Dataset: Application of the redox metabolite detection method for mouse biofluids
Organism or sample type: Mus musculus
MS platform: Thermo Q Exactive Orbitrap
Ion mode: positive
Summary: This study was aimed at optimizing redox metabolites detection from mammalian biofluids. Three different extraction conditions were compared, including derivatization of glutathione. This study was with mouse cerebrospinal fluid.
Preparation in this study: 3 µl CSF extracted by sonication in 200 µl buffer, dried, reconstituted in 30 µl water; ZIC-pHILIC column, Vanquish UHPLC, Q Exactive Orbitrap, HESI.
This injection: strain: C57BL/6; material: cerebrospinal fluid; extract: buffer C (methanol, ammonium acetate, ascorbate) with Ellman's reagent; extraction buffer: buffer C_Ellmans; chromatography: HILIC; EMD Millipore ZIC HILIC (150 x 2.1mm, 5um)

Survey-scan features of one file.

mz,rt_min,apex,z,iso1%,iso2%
268.190,12.93,3.4e4,-,-,-
157.122,12.93,2.8e4,-,-,-
327.252,12.93,2.3e4,-,-,-
185.153,12.93,2.0e4,-,-,-
158.081,12.93,1.8e4,-,-,-
129.066,12.93,1.7e4,-,-,-
366.066,12.96,6.7e4,-,-,-
72.081,12.96,3.8e4,-,-,-
570.456,12.96,3.2e4,-,-,-
244.932,12.96,3.2e4,-,-,-
394.352,12.96,3.0e4,-,-,-
220.133,12.96,2.8e4,-,-,-
238.180,12.96,2.7e4,-,-,-
131.086,12.96,2.7e4,-,-,-
172.097,12.96,2.5e4,-,-,-
178.035,12.96,2.4e4,-,-,-
289.273,12.96,2.3e4,-,-,-
280.983,12.96,2.2e4,-,-,-
123.080,12.96,2.1e4,-,-,-
167.081,12.96,2.1e4,-,-,-
577.412,12.96,2.0e4,-,-,-
127.112,12.96,1.9e4,-,-,-
125.038,13.00,4.4e4,-,-,-
197.008,13.00,4.4e4,-,-,-
169.133,13.00,4.3e4,-,-,-
294.227,13.00,3.6e4,-,-,-
460.269,13.00,2.5e4,-,-,-
573.491,13.00,2.3e4,-,-,-
234.149,13.00,1.9e4,-,-,-
247.166,13.00,1.7e4,-,-,-
98.984,13.04,4.2e4,-,-,-
220.919,13.04,4.0e4,-,-,-
130.933,13.04,3.3e4,-,-,-
424.363,13.04,3.1e4,-,-,-
111.055,13.04,2.9e4,-,-,-
166.046,13.04,2.7e4,-,-,-
122.060,13.04,2.6e4,-,-,-
101.060,13.04,2.4e4,-,-,-
233.967,13.04,2.1e4,-,-,-
218.895,13.04,2.0e4,-,-,-
158.165,13.04,1.8e4,-,-,-
138.055,13.07,3.0e4,-,-,-
685.201,13.07,2.8e4,-,-,-
305.268,13.07,2.7e4,-,-,-
521.380,13.07,2.7e4,-,-,-
421.321,13.07,2.7e4,-,-,-
364.136,13.07,2.1e4,-,-,-
168.138,13.07,2.1e4,-,-,-
188.129,13.07,2.0e4,-,-,-
300.201,13.07,2.0e4,-,-,-
172.141,13.07,1.7e4,-,-,-
156.102,13.11,2.3e4,-,-,-
236.112,13.11,2.0e4,-,-,-
169.086,13.11,2.0e4,-,-,-
100.039,13.11,1.8e4,-,-,-
179.064,13.14,3.2e4,-,-,-
226.159,13.14,2.8e4,-,-,-
222.112,13.14,2.6e4,-,-,-
277.179,13.14,2.5e4,-,-,-
116.107,13.14,2.5e4,-,-,-
168.123,13.14,2.4e4,-,-,-
220.177,13.14,2.1e4,-,-,-
280.162,13.14,2.1e4,-,-,-
247.227,13.14,1.7e4,-,-,-
253.179,13.18,3.1e4,-,-,-
236.897,13.18,2.4e4,-,-,-
128.071,13.18,2.2e4,-,-,-
197.154,13.18,2.2e4,-,-,-
512.415,13.18,2.2e4,-,-,-
157.086,13.18,2.1e4,-,-,-
193.122,13.22,2.5e4,-,-,-
160.120,13.22,2.4e4,-,-,-
140.959,13.22,2.3e4,-,-,-
180.159,13.22,2.1e4,-,-,-
188.942,13.22,1.8e4,-,-,-
230.140,13.25,3.3e4,-,-,-
117.102,13.25,3.0e4,-,-,-
317.149,13.25,2.7e4,-,-,-
170.118,13.25,2.7e4,-,-,-
109.101,13.25,2.7e4,-,-,-
154.086,13.25,2.5e4,-,-,-
234.149,13.25,2.4e4,-,-,-
212.164,13.25,2.4e4,-,-,-
260.912,13.25,2.4e4,-,-,-
194.154,13.25,2.2e4,-,-,-
127.087,13.25,2.0e4,-,-,-
140.107,13.25,2.0e4,-,-,-
140.126,13.25,2.0e4,-,-,-
139.018,13.29,1.1e5,-,-,-
206.067,13.29,2.7e4,-,-,-
185.154,13.29,2.6e4,-,-,-
186.185,13.29,2.5e4,-,-,-
174.998,13.29,2.4e4,-,-,-
332.999,13.29,2.2e4,-,-,-
180.110,13.29,2.0e4,-,-,-
425.287,13.29,2.0e4,-,-,-
167.081,13.29,1.9e4,-,-,-
588.446,13.29,1.8e4,-,-,-
156.149,13.33,2.9e4,-,-,-
305.268,13.33,2.8e4,-,-,-
